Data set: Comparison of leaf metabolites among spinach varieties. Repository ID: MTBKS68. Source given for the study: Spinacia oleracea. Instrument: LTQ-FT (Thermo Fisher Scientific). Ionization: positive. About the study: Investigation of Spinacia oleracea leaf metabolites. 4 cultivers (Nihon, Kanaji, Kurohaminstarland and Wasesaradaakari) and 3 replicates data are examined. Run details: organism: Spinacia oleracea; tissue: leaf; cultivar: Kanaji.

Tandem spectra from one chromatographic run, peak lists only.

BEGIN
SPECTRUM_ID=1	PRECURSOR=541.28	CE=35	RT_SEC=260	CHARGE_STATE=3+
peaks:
453.59 (1.44), 456.21 (1.62), 481.84 (1.95), 483.72 (1.05), 491.36 (11.45),
498.00 (3.85), 509.66 (7.27), 524.83 (1.49), 525.67 (2.98), 529.10 (1.04),
582.68 (1.56), 583.29 (1.17), 626.32 (1.20), 679.78 (3.48), 680.46 (2.60),
736.58 (100.00)
END

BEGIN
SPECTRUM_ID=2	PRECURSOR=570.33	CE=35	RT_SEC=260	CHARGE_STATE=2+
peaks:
408.57 (2.39), 440.18 (1.61), 449.13 (1.94), 483.04 (6.06), 491.99 (5.09),
506.03 (7.52), 539.63 (5.76), 541.51 (100.00), 548.53 (2.12), 561.52 (13.44),
872.49 (1.49)
END

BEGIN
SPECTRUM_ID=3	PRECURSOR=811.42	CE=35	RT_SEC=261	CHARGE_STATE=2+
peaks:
308.14 (2.49), 421.07 (1.36), 456.29 (1.88), 478.45 (1.66), 538.30 (1.57),
626.27 (1.75), 658.28 (1.52), 665.84 (3.49), 666.49 (15.84), 671.57 (1.44),
680.24 (53.27), 681.03 (14.81), 722.94 (11.12), 727.87 (5.69), 728.57 (2.18),
736.74 (100.00), 737.46 (35.64), 781.50 (1.20), 788.48 (22.01), 789.50 (2.77),
793.34 (4.49), 794.07 (10.65), 802.08 (4.18), 994.35 (2.67), 995.51 (3.81),
1065.39 (3.40), 1066.45 (6.82), 1067.57 (3.05), 1137.53 (3.56), 1164.52 (9.58),
1165.51 (19.01), 1166.50 (7.07), 1221.62 (3.96), 1222.58 (7.68), 1223.67 (2.00),
1359.73 (2.67)
END

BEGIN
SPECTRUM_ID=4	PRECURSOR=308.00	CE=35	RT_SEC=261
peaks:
106.18 (1.21), 174.43 (1.15), 175.11 (8.94), 180.16 (3.68), 202.08 (27.39),
208.08 (6.92), 209.14 (9.19), 216.16 (1.48), 223.09 (2.46), 238.07 (2.53),
244.06 (86.62), 245.00 (13.44), 265.93 (49.95), 280.05 (100.00)
END

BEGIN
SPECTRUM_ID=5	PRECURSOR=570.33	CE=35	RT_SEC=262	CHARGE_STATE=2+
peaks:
408.43 (3.23), 440.54 (1.34), 449.07 (2.76), 483.02 (6.59), 491.75 (2.80),
492.46 (2.16), 506.03 (7.17), 539.62 (6.90), 541.52 (100.00), 548.40 (2.54),
561.54 (12.67), 872.46 (1.16)
END

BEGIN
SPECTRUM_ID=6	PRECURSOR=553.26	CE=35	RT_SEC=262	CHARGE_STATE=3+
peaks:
425.69 (13.51), 426.33 (21.25), 451.34 (14.14), 457.04 (23.78), 460.72 (21.26),
466.34 (12.63), 468.15 (23.11), 474.13 (14.87), 489.14 (18.75), 490.90 (14.79),
504.47 (18.42), 519.35 (27.88), 527.79 (28.05), 529.19 (27.93), 533.65 (53.47),
538.47 (40.92), 541.66 (40.33), 542.45 (14.10), 547.17 (15.42), 566.47 (13.95),
575.57 (64.55), 583.44 (13.31), 621.54 (24.07), 622.27 (15.17), 623.10 (13.95),
631.99 (61.18), 676.52 (75.98), 677.41 (16.63), 681.77 (25.24), 690.25 (100.00),
691.04 (76.22), 701.39 (39.99), 724.37 (13.77), 732.76 (24.38), 733.45 (27.25),
747.59 (21.84)
END

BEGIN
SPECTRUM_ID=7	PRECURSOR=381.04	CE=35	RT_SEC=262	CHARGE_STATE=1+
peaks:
311.97 (31.96), 313.05 (100.00)
END

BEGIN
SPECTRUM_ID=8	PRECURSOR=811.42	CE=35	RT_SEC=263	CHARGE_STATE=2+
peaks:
308.14 (1.78), 555.18 (1.27), 666.20 (8.98), 666.86 (4.10), 671.05 (1.66),
671.84 (1.75), 680.23 (42.94), 680.89 (13.33), 681.53 (2.29), 713.82 (1.06),
722.78 (9.85), 723.50 (3.86), 728.10 (2.76), 736.91 (100.00), 737.93 (3.61),
764.55 (1.55), 780.78 (1.25), 788.28 (11.61), 789.03 (5.94), 793.60 (8.81),
794.51 (2.21), 801.85 (2.13), 994.49 (2.49), 995.44 (2.86), 996.39 (1.14),
1065.37 (2.63), 1066.44 (6.12), 1067.45 (1.81), 1137.50 (1.14), 1164.58 (6.03),
1165.51 (15.93), 1166.47 (5.36), 1167.54 (1.30), 1221.37 (1.82), 1222.42 (7.44),
1223.56 (1.81)
END

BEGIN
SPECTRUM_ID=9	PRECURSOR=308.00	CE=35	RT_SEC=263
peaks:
175.00 (9.27), 180.16 (3.26), 201.99 (26.42), 208.16 (9.39), 209.18 (7.71),
216.17 (1.90), 223.03 (2.11), 238.07 (3.02), 244.03 (82.03), 245.10 (10.53),
265.93 (44.36), 280.01 (100.00)
END

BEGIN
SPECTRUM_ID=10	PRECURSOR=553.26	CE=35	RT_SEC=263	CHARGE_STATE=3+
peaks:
332.65 (22.95), 395.97 (11.57), 425.78 (18.95), 426.43 (9.12), 451.44 (12.29),
452.24 (10.29), 457.19 (21.88), 460.85 (9.75), 473.95 (18.75), 481.85 (15.26),
489.93 (17.36), 497.96 (9.49), 518.25 (10.30), 528.39 (15.93), 529.48 (19.12),
531.35 (9.16), 532.00 (16.54), 533.53 (19.21), 538.19 (11.90), 541.65 (23.67),
542.25 (13.00), 575.49 (43.48), 583.04 (13.71), 621.96 (32.20), 623.62 (15.20),
630.68 (26.51), 632.04 (42.80), 667.57 (11.61), 676.49 (40.19), 677.46 (10.68),
681.79 (38.65), 690.37 (100.00), 701.47 (34.94), 725.19 (12.79), 733.13 (27.27),
733.90 (16.33)
END

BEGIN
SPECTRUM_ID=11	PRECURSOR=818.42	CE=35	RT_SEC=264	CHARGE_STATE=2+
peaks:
308.09 (3.67), 415.35 (4.18), 442.05 (4.29), 455.34 (3.42), 472.27 (8.73),
571.32 (6.96), 642.33 (3.56), 665.92 (15.95), 666.55 (3.99), 679.94 (54.79),
687.79 (5.87), 688.40 (3.68), 698.93 (3.38), 722.37 (10.99), 722.99 (7.06),
727.73 (8.82), 735.52 (6.01), 736.31 (39.36), 736.95 (20.65), 744.16 (14.84),
744.83 (5.31), 777.78 (33.89), 778.49 (13.05), 786.62 (100.00), 800.72 (9.30),
801.56 (16.93), 808.47 (6.34), 994.36 (11.33), 1065.42 (21.30), 1066.58 (7.24),
1164.48 (38.18), 1165.63 (21.33), 1180.56 (5.01), 1221.57 (14.89), 1222.49 (8.28),
1358.61 (7.95)
END

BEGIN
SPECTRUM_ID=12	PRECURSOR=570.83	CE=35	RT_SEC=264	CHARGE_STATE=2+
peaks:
408.30 (1.49), 440.14 (1.72), 440.84 (1.00), 448.96 (2.73), 482.76 (2.64),
483.36 (1.82), 491.81 (3.70), 492.48 (2.38), 505.94 (7.83), 506.85 (1.64),
539.53 (7.50), 541.51 (100.00), 542.34 (13.71), 548.31 (1.45), 561.57 (15.93),
872.45 (1.72)
END

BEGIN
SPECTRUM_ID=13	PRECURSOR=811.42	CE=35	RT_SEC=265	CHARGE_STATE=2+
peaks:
308.25 (3.27), 364.19 (1.62), 421.18 (1.72), 456.27 (2.70), 657.64 (1.72),
666.26 (16.85), 666.96 (4.01), 671.72 (2.52), 680.25 (65.23), 680.99 (20.14),
722.80 (13.00), 723.61 (5.12), 728.03 (7.87), 729.03 (1.95), 736.79 (100.00),
737.56 (40.58), 780.99 (2.09), 788.54 (26.68), 793.56 (11.95), 794.54 (2.10),
801.76 (2.29), 802.51 (3.05), 994.44 (2.81), 995.44 (5.53), 996.60 (1.59),
1065.49 (6.46), 1066.51 (9.07), 1067.52 (1.76), 1137.49 (1.51), 1164.57 (10.52),
1165.56 (22.52), 1166.57 (5.75), 1221.83 (4.40), 1222.59 (9.62), 1223.57 (1.83),
1359.57 (2.35)
END

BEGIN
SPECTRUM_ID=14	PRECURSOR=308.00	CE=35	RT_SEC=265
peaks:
175.15 (6.40), 180.04 (3.30), 202.00 (27.37), 208.07 (6.31), 209.18 (9.84),
215.95 (1.68), 223.07 (1.95), 238.08 (2.97), 244.09 (93.80), 245.19 (12.26),
265.97 (51.17), 280.05 (100.00)
END

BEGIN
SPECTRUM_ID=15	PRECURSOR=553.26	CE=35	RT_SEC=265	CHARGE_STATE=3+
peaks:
332.94 (8.91), 420.84 (9.68), 425.92 (23.83), 451.43 (9.73), 457.14 (17.48),
460.67 (18.27), 466.45 (14.09), 481.22 (14.72), 489.87 (11.35), 491.89 (11.00),
498.31 (15.60), 508.85 (10.36), 509.65 (10.38), 527.70 (20.54), 529.68 (16.60),
533.29 (17.57), 538.48 (19.40), 541.76 (34.74), 542.56 (9.05), 575.23 (24.88),
576.19 (13.17), 583.28 (14.36), 608.16 (13.04), 621.86 (40.06), 623.05 (9.04),
630.54 (12.21), 632.02 (81.49), 632.93 (8.99), 668.53 (10.63), 676.38 (43.65),
677.97 (11.92), 681.97 (22.40), 690.43 (100.00), 701.42 (23.25), 733.10 (26.56),
747.17 (20.75)
END

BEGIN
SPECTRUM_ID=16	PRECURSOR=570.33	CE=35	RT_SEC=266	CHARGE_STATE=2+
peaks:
408.41 (2.94), 440.14 (1.20), 440.89 (1.06), 449.13 (1.59), 458.01 (1.23),
482.81 (2.24), 483.55 (2.04), 491.81 (3.55), 492.54 (2.71), 505.75 (5.07),
506.43 (3.46), 539.34 (3.41), 540.08 (3.00), 541.53 (100.00), 542.37 (9.73),
561.53 (12.39), 562.41 (1.50), 872.44 (1.38)
END

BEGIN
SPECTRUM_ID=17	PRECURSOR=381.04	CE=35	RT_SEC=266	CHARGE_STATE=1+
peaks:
312.06 (41.02), 312.97 (100.00)
END

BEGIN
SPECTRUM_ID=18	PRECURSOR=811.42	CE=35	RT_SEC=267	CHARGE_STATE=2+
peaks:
308.25 (1.98), 439.13 (1.74), 456.15 (1.54), 538.35 (1.52), 658.25 (1.08),
666.16 (15.19), 666.99 (4.10), 671.67 (1.91), 679.79 (11.58), 680.60 (59.52),
714.46 (1.10), 722.77 (14.32), 723.65 (2.09), 728.22 (4.92), 736.37 (22.02),
736.99 (100.00), 737.93 (3.73), 764.46 (1.78), 780.47 (1.21), 788.29 (18.32),
789.01 (5.23), 793.15 (7.21), 793.96 (7.73), 801.80 (1.70), 994.49 (2.97),
995.50 (3.55), 1065.43 (3.71), 1066.45 (7.01), 1067.40 (2.01), 1164.56 (9.16),
1165.55 (19.95), 1166.54 (5.36), 1221.57 (3.60), 1222.53 (7.38), 1223.56 (2.52),
1359.43 (1.40)
END

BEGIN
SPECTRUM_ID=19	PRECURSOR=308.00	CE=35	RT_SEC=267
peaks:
175.02 (8.63), 180.14 (2.95), 202.12 (29.71), 208.08 (6.76), 209.15 (8.17),
216.12 (1.50), 223.09 (1.81), 237.89 (1.63), 244.07 (89.65), 245.14 (12.23),
265.91 (49.39), 280.00 (100.00)
END

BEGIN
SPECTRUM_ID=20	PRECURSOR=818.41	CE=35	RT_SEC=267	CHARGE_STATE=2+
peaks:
439.71 (3.62), 441.98 (2.72), 455.04 (3.08), 472.18 (5.76), 571.20 (4.85),
642.37 (6.29), 664.26 (2.63), 665.93 (17.02), 671.46 (3.11), 679.96 (66.99),
687.89 (6.94), 713.55 (2.79), 722.58 (15.26), 727.52 (3.38), 736.21 (43.33),
736.88 (33.23), 744.11 (9.01), 744.97 (4.80), 764.54 (3.28), 777.98 (54.00),
786.52 (100.00), 795.65 (2.97), 801.06 (23.29), 808.33 (7.48), 994.42 (11.46),
1065.32 (14.86), 1066.43 (5.83), 1136.49 (5.65), 1164.47 (41.94), 1165.53 (16.74),
1180.61 (5.74), 1181.68 (4.35), 1221.57 (10.34), 1222.56 (3.88), 1358.49 (5.53),
1359.54 (3.12)
END

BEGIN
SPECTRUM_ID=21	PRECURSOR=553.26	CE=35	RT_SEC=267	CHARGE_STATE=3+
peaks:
421.01 (10.39), 425.95 (12.52), 451.50 (16.98), 457.24 (10.80), 460.28 (11.21),
466.31 (12.98), 467.97 (11.74), 481.35 (21.15), 488.95 (15.08), 504.55 (16.53),
518.64 (16.08), 519.77 (11.99), 526.25 (9.59), 532.12 (12.39), 533.07 (18.26),
541.74 (36.47), 542.43 (10.26), 547.58 (16.94), 575.31 (28.15), 576.01 (14.95),
593.53 (11.66), 621.73 (16.43), 622.43 (9.94), 630.55 (14.11), 631.96 (58.64),
632.92 (13.98), 669.85 (8.83), 676.27 (17.55), 680.68 (9.81), 681.52 (15.00),
690.50 (100.00), 701.62 (36.84), 732.98 (29.61), 746.82 (20.12), 748.02 (10.31),
822.07 (9.74)
END

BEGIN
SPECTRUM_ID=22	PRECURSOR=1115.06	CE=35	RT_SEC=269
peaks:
563.94 (100.00)
END

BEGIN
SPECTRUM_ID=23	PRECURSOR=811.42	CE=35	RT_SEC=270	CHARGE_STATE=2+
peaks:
308.28 (3.27), 456.14 (1.93), 538.25 (1.30), 555.62 (1.35), 609.27 (1.48),
658.03 (2.70), 666.26 (16.70), 667.07 (2.68), 671.58 (1.49), 680.19 (46.66),
680.97 (20.46), 682.56 (2.82), 722.76 (13.75), 723.52 (4.26), 728.15 (9.97),
736.78 (100.00), 737.48 (34.23), 764.75 (2.49), 780.39 (1.68), 788.32 (22.56),
789.15 (8.79), 793.44 (4.52), 794.33 (7.25), 802.08 (1.92), 994.53 (2.40),
995.68 (3.32), 1065.56 (6.75), 1066.49 (4.94), 1067.41 (3.28), 1137.38 (2.91),
1164.57 (7.20), 1165.56 (18.82), 1166.51 (5.45), 1221.63 (3.41), 1222.54 (7.68),
1223.57 (2.51)
END

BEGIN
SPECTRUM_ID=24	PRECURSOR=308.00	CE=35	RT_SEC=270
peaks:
106.19 (1.31), 175.07 (7.78), 180.22 (3.85), 202.08 (30.03), 208.12 (6.23),
209.16 (7.91), 216.14 (2.93), 222.93 (1.44), 238.11 (2.87), 244.12 (99.71),
245.20 (12.34), 266.08 (46.70), 280.01 (100.00)
END

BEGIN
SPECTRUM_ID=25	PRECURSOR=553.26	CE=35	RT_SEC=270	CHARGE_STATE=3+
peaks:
421.04 (7.60), 426.00 (14.31), 451.52 (20.19), 456.84 (16.46), 468.24 (17.48),
473.66 (11.20), 481.05 (14.45), 489.12 (8.70), 489.82 (15.48), 510.63 (9.94),
518.31 (11.16), 519.73 (9.58), 527.84 (16.97), 529.47 (18.24), 532.04 (11.27),
533.38 (17.30), 534.00 (20.81), 538.42 (25.05), 539.39 (9.12), 541.86 (54.15),
566.34 (9.50), 575.45 (31.62), 576.38 (7.48), 621.94 (25.95), 622.96 (8.80),
630.38 (15.77), 631.92 (83.54), 632.91 (7.93), 668.92 (8.81), 676.47 (48.63),
677.66 (12.32), 681.62 (15.65), 690.50 (100.00), 701.52 (28.71), 733.07 (43.46),
746.96 (10.21)
END

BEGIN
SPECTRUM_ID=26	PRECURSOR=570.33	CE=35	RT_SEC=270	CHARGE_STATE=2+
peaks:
408.44 (2.66), 440.51 (1.68), 448.94 (2.80), 482.74 (2.34), 483.43 (2.44),
491.71 (3.63), 492.46 (2.15), 505.77 (6.09), 506.38 (1.80), 527.26 (1.11),
539.59 (7.26), 541.52 (100.00), 548.42 (2.13), 561.56 (11.44), 872.38 (1.17)
END

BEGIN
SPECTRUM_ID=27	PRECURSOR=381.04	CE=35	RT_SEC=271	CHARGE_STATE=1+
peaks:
311.99 (34.18), 312.98 (100.00)
END

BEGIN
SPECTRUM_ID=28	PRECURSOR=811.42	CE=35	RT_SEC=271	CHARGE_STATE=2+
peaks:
308.23 (2.77), 421.25 (1.69), 439.32 (1.62), 456.19 (2.65), 538.32 (1.37),
657.49 (3.36), 666.16 (14.81), 667.03 (3.39), 671.82 (3.92), 680.21 (57.91),
681.09 (17.24), 722.96 (21.94), 724.04 (1.44), 727.84 (5.09), 728.56 (3.99),
736.77 (100.00), 737.48 (30.57), 780.64 (1.60), 788.59 (16.09), 789.59 (1.40),
793.76 (8.70), 802.27 (4.30), 994.69 (1.45), 995.48 (3.77), 1065.25 (3.71),
1066.50 (10.86), 1067.60 (2.05), 1137.42 (1.43), 1147.49 (1.45), 1164.58 (8.18),
1165.55 (19.52), 1166.58 (4.62), 1221.47 (3.15), 1222.58 (8.40), 1223.56 (2.18),
1359.59 (2.29)
END

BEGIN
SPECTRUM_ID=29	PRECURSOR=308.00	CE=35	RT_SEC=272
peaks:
175.11 (8.86), 180.08 (3.09), 202.05 (27.83), 208.17 (7.55), 209.20 (7.75),
216.18 (1.92), 222.96 (3.19), 238.07 (3.30), 244.06 (82.57), 245.13 (13.46),
265.99 (46.80), 280.06 (100.00)
END

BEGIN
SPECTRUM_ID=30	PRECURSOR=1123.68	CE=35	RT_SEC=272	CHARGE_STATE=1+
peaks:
863.34 (1.54), 864.69 (1.15), 899.64 (1.19), 949.52 (1.34), 994.99 (2.59),
995.72 (6.02), 1038.62 (2.89), 1062.64 (1.55), 1066.54 (100.00), 1067.57 (2.04),
1096.66 (3.56), 1106.14 (1.19), 1106.78 (19.93)
END

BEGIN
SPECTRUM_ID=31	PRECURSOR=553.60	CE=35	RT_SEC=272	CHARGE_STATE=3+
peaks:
426.01 (38.13), 451.53 (15.28), 456.99 (19.86), 460.72 (12.09), 473.61 (20.48),
481.47 (24.05), 488.92 (14.14), 490.13 (16.00), 504.60 (9.88), 519.82 (11.85),
527.82 (22.97), 529.33 (12.37), 533.84 (40.16), 538.39 (14.36), 541.92 (60.99),
542.75 (11.68), 547.40 (13.34), 575.51 (52.73), 583.36 (12.73), 621.70 (20.26),
622.52 (18.86), 623.51 (10.69), 630.50 (13.65), 631.77 (39.48), 632.56 (37.74),
676.45 (55.71), 677.53 (18.07), 681.53 (17.96), 690.22 (80.08), 690.95 (100.00),
701.53 (27.29), 724.56 (14.95), 732.73 (14.47), 733.58 (21.55), 747.09 (18.91),
821.09 (11.96)
END

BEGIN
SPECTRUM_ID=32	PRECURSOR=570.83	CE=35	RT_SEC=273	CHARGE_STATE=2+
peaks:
408.40 (2.74), 440.24 (1.45), 448.97 (2.02), 483.00 (5.28), 491.98 (5.00),
506.01 (6.58), 539.58 (6.46), 541.51 (100.00), 542.35 (9.39), 561.29 (6.75),
561.96 (5.87), 872.33 (1.06)
END

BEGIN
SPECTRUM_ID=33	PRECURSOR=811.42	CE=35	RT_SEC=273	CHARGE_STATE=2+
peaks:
308.27 (1.36), 309.38 (1.35), 456.17 (1.95), 533.57 (1.29), 539.24 (1.23),
555.30 (2.41), 609.21 (1.43), 657.64 (1.55), 666.16 (16.91), 666.97 (4.52),
680.21 (48.24), 680.92 (17.90), 722.68 (11.94), 723.44 (5.17), 727.72 (3.98),
728.32 (4.73), 736.74 (100.00), 737.47 (27.91), 764.08 (1.25), 780.17 (2.25),
788.52 (24.49), 793.54 (11.38), 794.52 (2.22), 802.42 (1.82), 994.59 (3.16),
995.43 (4.54), 1065.52 (5.19), 1066.54 (6.73), 1067.54 (1.96), 1164.49 (5.69),
1165.51 (20.02), 1166.64 (3.46), 1221.44 (3.92), 1222.45 (6.41), 1223.42 (3.84),
1359.70 (1.24)
END

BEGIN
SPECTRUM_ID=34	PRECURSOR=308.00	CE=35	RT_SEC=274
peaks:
106.24 (1.07), 175.16 (7.73), 180.05 (3.25), 202.07 (30.74), 208.10 (9.23),
209.17 (8.78), 216.11 (2.36), 223.03 (1.80), 238.11 (2.72), 240.00 (1.05),
244.07 (88.62), 245.08 (14.55), 265.92 (53.71), 279.99 (100.00)
END

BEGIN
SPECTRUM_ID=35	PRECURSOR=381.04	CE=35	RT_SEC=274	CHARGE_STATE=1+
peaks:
312.05 (44.87), 312.97 (100.00)
END

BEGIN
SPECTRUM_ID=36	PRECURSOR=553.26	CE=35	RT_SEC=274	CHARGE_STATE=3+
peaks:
332.78 (11.63), 364.30 (11.60), 396.18 (11.02), 425.90 (24.19), 451.22 (9.88),
457.07 (18.30), 460.94 (14.14), 466.47 (11.06), 504.53 (14.71), 528.09 (12.39),
529.62 (13.31), 532.39 (22.58), 533.99 (11.53), 538.45 (24.24), 541.93 (47.29),
575.43 (56.74), 576.38 (11.93), 583.31 (12.00), 622.56 (20.06), 623.37 (12.32),
630.37 (19.24), 632.03 (100.00), 633.01 (19.09), 648.52 (12.36), 668.68 (9.75),
676.61 (29.91), 677.51 (14.59), 681.59 (23.44), 690.24 (48.41), 690.85 (58.20),
701.60 (24.50), 702.41 (9.89), 732.96 (20.20), 733.87 (17.71), 746.90 (32.45),
821.02 (14.31)
END

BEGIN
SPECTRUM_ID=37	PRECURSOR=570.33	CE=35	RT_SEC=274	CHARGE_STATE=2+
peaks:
408.43 (1.86), 440.18 (1.14), 449.20 (2.57), 482.94 (6.74), 491.97 (5.14),
505.79 (4.35), 506.41 (1.77), 515.08 (1.11), 527.44 (1.24), 539.37 (4.22),
540.00 (1.41), 541.48 (100.00), 548.64 (1.63), 561.49 (14.11), 872.63 (1.62)
END

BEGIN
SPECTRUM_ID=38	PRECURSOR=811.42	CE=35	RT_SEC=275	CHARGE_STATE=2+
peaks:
308.20 (4.20), 456.19 (2.63), 538.27 (1.96), 555.24 (1.66), 626.26 (1.64),
657.57 (1.81), 666.11 (19.73), 666.90 (3.80), 671.53 (1.79), 680.07 (76.71),
680.91 (11.81), 722.68 (16.20), 723.50 (2.48), 727.33 (2.42), 728.04 (6.99),
736.25 (64.11), 736.96 (100.00), 737.87 (2.47), 780.43 (1.86), 788.08 (25.98),
788.86 (6.14), 792.76 (2.57), 793.56 (12.37), 801.47 (2.61), 802.13 (3.84),
994.36 (4.44), 995.34 (4.65), 1065.49 (8.95), 1066.47 (6.45), 1164.55 (20.76),
1165.52 (15.97), 1166.52 (5.21), 1221.52 (7.87), 1222.52 (7.65), 1223.54 (1.97),
1358.61 (1.86)
END

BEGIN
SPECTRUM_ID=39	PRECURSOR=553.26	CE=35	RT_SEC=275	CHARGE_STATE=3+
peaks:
420.94 (11.07), 425.90 (12.04), 451.36 (18.62), 457.13 (15.01), 466.26 (18.49),
468.07 (7.12), 472.63 (10.77), 473.83 (16.03), 481.29 (14.53), 481.94 (8.58),
489.93 (7.89), 529.43 (18.24), 531.97 (9.87), 532.97 (9.89), 533.81 (14.27),
538.40 (27.12), 541.79 (44.63), 566.78 (8.44), 575.46 (44.14), 583.30 (10.64),
621.95 (21.58), 623.13 (11.17), 630.43 (7.54), 632.06 (44.48), 632.87 (8.01),
668.13 (9.05), 676.56 (44.73), 681.37 (8.31), 682.18 (16.59), 690.48 (100.00),
691.34 (14.84), 701.96 (17.55), 733.06 (22.01), 733.89 (7.44), 746.89 (15.27),
821.10 (14.95)
END

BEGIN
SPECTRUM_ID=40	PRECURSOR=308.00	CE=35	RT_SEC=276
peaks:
106.20 (1.85), 175.13 (10.25), 180.15 (4.09), 194.82 (1.12), 202.05 (32.32),
208.07 (8.19), 209.18 (10.27), 216.04 (3.01), 222.95 (2.50), 237.96 (3.60),
244.03 (96.53), 245.15 (11.39), 266.04 (55.81), 280.06 (100.00)
END
